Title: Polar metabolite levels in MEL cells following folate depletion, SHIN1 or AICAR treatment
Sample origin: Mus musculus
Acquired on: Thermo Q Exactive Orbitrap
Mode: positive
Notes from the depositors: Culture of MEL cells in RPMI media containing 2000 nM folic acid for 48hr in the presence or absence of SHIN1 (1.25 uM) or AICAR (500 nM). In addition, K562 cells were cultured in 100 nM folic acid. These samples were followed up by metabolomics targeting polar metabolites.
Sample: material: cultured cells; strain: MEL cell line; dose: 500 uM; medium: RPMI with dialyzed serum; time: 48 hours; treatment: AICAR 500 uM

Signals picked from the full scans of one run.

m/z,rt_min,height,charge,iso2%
400.183,6.09,3.1e5,-,-
559.151,6.09,2.9e5,-,-
138.043,6.09,2.8e5,-,-
263.124,6.09,2.8e5,-,-
145.061,6.09,2.8e5,-,-
200.067,6.09,2.7e5,-,-
186.040,6.11,4.9e5,-,-
245.066,6.11,4.2e5,-,-
176.092,6.14,8.0e5,-,-
292.074,6.14,3.3e5,-,-
227.103,6.16,9.5e5,-,-
245.113,6.16,9.2e5,-,-
280.103,6.16,8.6e5,-,-
276.119,6.16,3.7e5,-,-
206.066,6.16,3.6e5,-,-
438.105,6.16,2.6e5,-,-
406.157,6.19,5.2e5,-,-
158.093,6.19,3.2e5,-,-
178.071,6.19,2.8e5,-,-
473.179,6.19,2.6e5,1,-
217.082,6.21,2.2e6,1,-
192.051,6.21,1.5e6,-,-
282.120,6.21,1.3e6,1,-
303.130,6.21,5.5e5,1,-
207.061,6.21,4.7e5,-,-
274.103,6.21,3.3e5,-,-
252.072,6.21,3.2e5,-,-
200.103,6.21,3.2e5,-,-
154.098,6.21,2.4e5,-,-
388.147,6.21,2.4e5,1,-
157.061,6.23,1.4e6,-,-
72.045,6.23,6.6e5,-,-
194.085,6.23,5.2e5,-,-
218.114,6.23,3.4e5,-,-
118.123,6.23,3.0e5,-,-
84.045,6.26,8.2e5,-,-
331.114,6.26,4.1e5,1,-
377.146,6.26,2.7e5,-,-
328.121,6.26,2.6e5,-,-
90.091,6.28,7.0e5,-,-
170.045,6.28,3.1e5,-,-
203.116,6.31,5.9e5,-,-
123.041,6.31,5.2e5,-,-
246.109,6.31,2.6e5,-,-
201.135,6.33,1.3e6,-,-
213.087,6.33,8.2e5,-,-
375.121,6.33,2.9e5,-,-
203.087,6.33,2.9e5,-,-
133.032,6.35,1.4e6,-,-
203.090,6.35,8.7e5,-,-
137.071,6.35,6.2e5,-,-
203.025,6.35,5.3e5,-,-
184.024,6.35,3.8e5,-,-
203.119,6.35,3.7e5,-,-
358.197,6.35,3.7e5,-,-
104.053,6.35,3.5e5,-,-
207.077,6.35,2.9e5,-,-
159.092,6.35,2.8e5,-,-
281.080,6.36,6.5e5,-,-
307.076,6.38,2.2e6,-,-
158.068,6.38,4.4e5,-,-
331.152,6.38,4.2e5,-,-
228.103,6.38,4.0e5,-,-
120.070,6.38,2.6e5,-,-
204.100,6.40,1.9e6,-,-
107.061,6.40,5.2e5,-,-
301.120,6.40,5.2e5,1,-
138.049,6.42,2.3e6,-,-
229.099,6.42,1.7e6,-,-
113.107,6.42,8.0e5,-,-
167.082,6.42,6.3e5,-,-
172.072,6.42,5.9e5,-,-
306.080,6.42,5.3e5,-,-
286.140,6.42,4.9e5,1,-
74.060,6.42,4.5e5,-,-
330.147,6.42,4.1e5,-,-
95.060,6.42,3.0e5,-,-
211.089,6.42,2.9e5,-,-
274.140,6.42,2.6e5,-,-
131.082,6.45,2.4e6,1,-
90.055,6.45,1.6e6,-,-
103.058,6.45,1.5e6,1,-
155.069,6.45,5.1e5,-,-
109.063,6.45,4.5e5,-,-
203.122,6.45,3.9e5,-,-
84.045,6.47,9.4e5,-,-
222.117,6.47,2.8e5,-,-
253.080,6.52,6.4e5,-,-
138.055,6.55,9.3e5,-,-
168.066,6.55,3.0e5,-,-
159.070,6.57,2.6e5,-,-
317.098,6.57,7.2e5,-,-
263.050,6.59,3.8e5,-,-
186.076,6.62,2.4e6,1,-
185.056,6.62,1.7e6,-,-
196.072,6.62,7.5e5,-,-
326.071,6.62,5.5e5,1,-
126.055,6.62,5.3e5,-,-
260.053,6.62,5.2e5,-,-
342.159,6.62,3.9e5,-,-
